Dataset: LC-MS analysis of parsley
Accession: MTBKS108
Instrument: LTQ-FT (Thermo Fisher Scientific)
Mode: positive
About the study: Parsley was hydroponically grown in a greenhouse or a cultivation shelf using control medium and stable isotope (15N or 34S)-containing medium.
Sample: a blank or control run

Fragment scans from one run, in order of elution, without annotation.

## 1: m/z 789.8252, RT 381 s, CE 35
'771.5645','100'|'286.8873','65'|'780.3061','53'|'764.0074','52'|'745.7385','50'|'743.9462','41'|'662.9236','40'|'746.5413','37'|'735.4163','27'|'761.9219','27'|'312.2833','25'|'664.0041','22'|'269.2690','17'

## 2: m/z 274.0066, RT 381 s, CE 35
'232.9841','100'|'256.1843','72'|'255.1909','55'|'246.2609','31'|'230.1773','19'|'231.1745','18'|'257.0787','18'|'228.0276','17'|'244.0267','17'|'203.1274','17'|'227.2588','16'|'232.1236','16'|'254.2563','15'|'250.9290','15'|'253.2770','11'|'241.1092','11'|'144.9842','10'|'216.0775','8'|'215.0206','8'|'212.2130','7'|'121.1467','7'|'258.2835','6'|'135.1372','6'|'171.0096','6'|'213.1892','6'|'111.0916','6'|'238.1380','5'|'249.1838','5'|'118.8607','5'|'237.2639','4'|'147.0174','4'

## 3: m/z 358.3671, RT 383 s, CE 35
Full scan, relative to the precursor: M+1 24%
'340.3450','100'

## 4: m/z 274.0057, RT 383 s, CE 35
'256.0782','100'|'255.2292','92'|'233.0090','63'|'250.9785','43'|'246.1698','26'|'172.0273','25'|'232.2199','23'|'245.2975','22'|'227.9947','19'|'227.1035','18'|'229.8429','13'|'217.2164','12'|'258.9638','12'|'199.2311','12'|'213.1251','12'|'160.8892','11'|'163.1998','11'|'207.1650','10'|'230.8725','10'|'173.2206','10'|'144.1517','9'|'257.0593','9'|'191.2088','8'|'265.7386','8'|'189.0665','8'|'201.1830','7'|'159.0050','7'|'258.0281','7'|'154.9586','6'|'244.0378','6'|'237.2420','6'|'176.0759','5'|'187.2204','5'|'192.8918','5'|'246.7794','4'

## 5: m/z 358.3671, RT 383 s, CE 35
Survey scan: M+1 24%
'341.4232','100'|'105.9973','18'|'318.0029','9'|'342.3813','6'|'102.0920','5'

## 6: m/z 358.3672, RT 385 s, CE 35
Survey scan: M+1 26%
'340.3835','100'

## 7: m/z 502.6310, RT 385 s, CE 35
'485.1921','100'|'471.4969','72'|'468.0223','68'|'466.2357','52'|'465.4906','51'|'484.1371','44'|'420.9906','35'|'467.0227','34'|'448.2521','29'|'312.3376','28'|'414.3547','27'|'430.4260','23'|'352.2307','20'|'457.6977','19'|'281.3176','18'|'479.1987','17'|'400.1635','13'|'457.0297','11'|'434.1770','11'|'350.9844','11'|'204.0382','11'|'458.9322','10'|'341.0115','10'|'459.8080','6'

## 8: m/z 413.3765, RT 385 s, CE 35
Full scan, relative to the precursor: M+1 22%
'395.4023','100'|'255.2786','8'|'297.3469','7'|'215.1553','5'|'385.3805','5'|'241.1904','5'|'371.9127','4'|'273.3203','4'

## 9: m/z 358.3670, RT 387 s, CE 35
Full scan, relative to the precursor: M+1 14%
'340.4085','100'|'341.4160','10'

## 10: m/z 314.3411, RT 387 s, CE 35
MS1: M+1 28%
'296.3173','100'

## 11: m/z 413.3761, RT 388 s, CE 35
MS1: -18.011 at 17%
'395.3121','100'|'255.1386','10'|'301.2425','6'|'273.2913','5'|'372.1856','5'|'385.4757','5'|'171.1255','5'|'241.2171','4'|'283.1958','4'

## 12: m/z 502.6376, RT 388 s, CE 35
'484.8622','100'|'479.8853','73'|'484.0688','46'|'457.2570','35'|'367.2863','29'|'458.6759','25'|'490.4138','22'|'461.1760','19'|'357.1765','19'|'482.9726','17'|'324.7686','16'|'438.3233','16'|'487.5650','15'|'368.4028','15'|'466.7997','13'|'426.7610','13'|'192.0529','13'|'485.5801','12'|'456.2462','10'|'430.3419','9'|'323.3900','9'|'361.8931','9'|'495.2396','8'|'409.4452','6'|'372.1425','6'|'191.0218','6'|'403.3090','6'|'389.4076','6'|'477.0424','5'|'392.6751','4'|'256.2983','4'
